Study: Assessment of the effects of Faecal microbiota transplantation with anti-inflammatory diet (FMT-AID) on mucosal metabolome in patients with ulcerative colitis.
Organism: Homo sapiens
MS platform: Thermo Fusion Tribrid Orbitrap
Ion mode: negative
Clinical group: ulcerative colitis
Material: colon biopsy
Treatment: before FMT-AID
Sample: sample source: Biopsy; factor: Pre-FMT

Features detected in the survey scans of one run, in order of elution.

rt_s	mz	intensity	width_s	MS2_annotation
8	89.0243	1.6e6	9	C3H5O3-
10	112.9854	1.1e6	33
12	75.0086	7.8e5	11
17	173.9261	1.4e5	21
19	91.0035	5.2e6	9
19	89.0242	1.5e6	37	C3H5O3-
23	116.9284	1.8e6	11
24	91.0035	5.0e6	7
24	117.9285	2.0e5	23
26	100.9334	2.1e5	20
26	144.9233	1.8e5	20
30	174.9560	9.2e5	28
30	115.9205	2.2e5	20
30	402.9169	1.4e5	5
31	158.9785	5.2e6	7
31	159.9792	6.5e5	7
31	130.9835	5.5e5	7
31	386.9394	2.7e5	5
31	132.9233	1.4e5	11
33	226.9660	1.8e6	9
33	294.9535	1.0e6	7
33	362.9409	9.8e5	7
33	378.9148	8.0e5	5
33	446.9022	2.5e5	5
33	227.9668	2.1e5	7
33	173.0067	1.1e5	9
35	248.9606	3.8e6	9
35	316.9480	1.7e6	7
35	142.9960	2.1e5	7
37	112.9855	1.4e7	9
37	128.9594	3.3e6	7
37	264.9346	3.2e6	9
37	180.9730	1.9e6	9
37	280.9085	1.3e6	5
37	196.9470	7.1e5	7
37	130.9575	2.4e5	7
37	434.8551	1.4e5	5
37	366.8679	1.1e5	5
39	154.0621	9.1e5	7
39	173.1043	8.1e5	7	C6H14N4O2 [M-H]-
39	241.0919	4.2e5	5
39	222.0497	3.6e5	5
39	275.9566	1.4e5	11
40	145.0618	9.3e6	5
40	225.0616	4.7e6	7
40	104.0351	3.0e6	7
40	228.0643	2.8e6	7	C6H15NO6P-
40	131.0461	2.1e6	7
40	298.1144	1.4e6	5
40	325.1253	1.4e6	5
40	168.0430	8.5e5	9	C4H11NO4P-
40	307.0735	6.1e5	5
40	323.0779	4.5e5	5
40	127.0511	4.0e5	5
40	74.0245	3.4e5	7
42	218.0312	1.6e7	5
42	132.0300	1.3e7	5	C4H7NO4 [M-H]-
42	219.0276	1.3e7	5
42	262.0382	1.2e7	5
42	263.0345	8.0e6	5
42	261.0418	7.0e6	5
42	221.0260	6.4e6	5
42	105.0170	5.3e6	7
42	293.0665	4.2e6	5
42	128.0351	3.6e6	7
42	147.0490	3.4e6	5
42	175.0205	3.2e6	5
42	292.0701	3.1e6	5
42	306.0451	3.0e6	5
42	174.0241	2.9e6	5
42	104.0207	2.6e6	7
42	305.0487	2.4e6	5
42	179.0560	2.4e6	7
42	260.0455	2.2e6	5
42	337.0734	2.1e6	5
42	205.0522	2.0e6	5
42	307.0415	1.8e6	5
42	102.0559	1.7e6	5
42	380.0840	1.2e6	5
42	150.0261	1.2e6	5
42	249.0214	1.1e6	7
42	173.0278	1.0e6	5
42	304.0524	8.7e5	5
42	248.0246	7.9e5	5
42	367.1054	7.6e5	5
42	320.0752	6.9e5	7
42	249.0593	6.9e5	5
42	217.0492	6.7e5	5
42	202.0788	6.3e5	9
42	144.0473	6.2e5	7
42	335.0807	6.2e5	5
42	379.0878	5.9e5	5
42	318.0662	4.9e5	5
42	192.0347	4.5e5	5
42	131.0134	4.3e5	5
42	248.0622	3.9e5	7
42	326.1093	3.7e5	5
42	189.0190	3.6e5	5
42	161.0452	3.1e5	7
42	149.0240	3.1e5	5
42	146.0428	2.9e5	7
42	264.0422	2.8e5	5
42	214.0485	2.8e5	7
42	363.0698	2.8e5	5
42	188.0227	2.6e5	5
42	103.0243	2.5e5	5
42	119.0348	2.5e5	9
42	113.0242	2.4e5	9
42	143.0349	2.1e5	7
42	115.0035	2.1e5	5
42	101.0243	2.0e5	11
42	101.0050	1.8e5	5
42	349.0556	1.7e5	5
42	366.1090	1.7e5	5
42	79.9572	1.5e5	7
42	178.0183	1.4e5	7
42	114.0195	1.2e5	7
42	116.9999	1.1e5	5
44	124.0072	8.4e6	5	C2H7NO3S [M-H]-
44	96.9694	3.4e6	5	H2O4P-
44	140.9765	1.2e6	7
44	166.9729	1.1e6	5
44	174.0883	9.7e5	7
44	160.9354	8.1e5	9
44	241.0292	7.5e5	5
44	285.0189	6.9e5	5
44	289.1155	5.6e5	7
44	165.9765	5.0e5	5
44	221.9842	3.2e5	7
44	124.9815	3.1e5	7
44	237.9887	3.0e5	7
44	139.9801	2.8e5	7
44	131.0825	2.6e5	9
44	280.0358	2.2e5	7
44	122.9659	2.0e5	5
44	146.0420	1.9e5	7
44	159.9390	1.7e5	9
44	145.0314	1.6e5	7
44	243.0388	1.3e5	7
44	204.9425	1.1e5	7
46	215.0328	8.1e6	7	C5H12O7P-
46	140.9938	1.5e6	7
46	277.0331	7.6e5	9
46	244.0229	6.6e5	7
46	139.9974	6.6e5	7
46	195.0511	5.8e5	9
46	204.0548	5.4e5	9
46	165.0404	4.1e5	11
46	243.0263	2.2e5	7
46	447.0718	1.9e5	5
46	272.0654	1.9e5	9
46	161.0260	1.6e5	9
46	247.0573	1.5e5	5
46	193.0355	1.4e5	12
46	217.0163	1.4e5	7
46	96.9867	1.4e5	21
46	279.0388	1.1e5	7
46	175.0419	1.1e5	5
47	96.9695	5.4e6	5	H2O4P-
47	377.0858	5.0e6	7
47	80.9746	2.3e6	9
47	135.0298	1.9e6	9
47	439.0860	1.8e6	9	C12H24O15P-
47	130.0621	1.5e6	5
47	256.0595	1.4e6	9	C8H15ClNO6-
47	387.1146	9.1e5	7
47	88.0402	8.7e5	7
47	166.0389	7.4e5	5
47	162.8390	6.4e5	9
47	228.0392	3.2e5	5
47	203.0674	3.1e5	7
47	260.0890	3.0e5	5
47	341.1091	2.7e5	7
47	185.0222	2.6e5	7
47	423.0923	2.6e5	9
47	168.0359	2.5e5	5
47	299.1044	2.1e5	11
47	233.0780	1.1e5	7
49	197.8081	1.4e7	7
49	195.8112	1.2e7	7
49	199.8050	6.9e6	7
49	91.0035	3.3e6	21
49	193.8157	6.9e5	7
49	160.8420	6.6e5	9
49	198.8084	3.2e5	7
49	318.0597	2.7e5	7
49	196.8115	2.5e5	7
49	537.0632	2.3e5	9
49	164.8361	2.1e5	7
49	172.8426	1.5e5	5
49	174.8396	1.4e5	5
49	267.0723	1.3e5	12
49	203.7991	1.1e5	7
49	233.0069	1.1e5	11
51	173.0400	2.0e6	7
51	425.0809	1.6e6	7
51	181.0718	8.2e5	7
51	147.0298	7.9e5	18	C5H7O5-
51	129.0192	5.2e5	18	C5H5O4-
51	172.0463	3.5e5	5
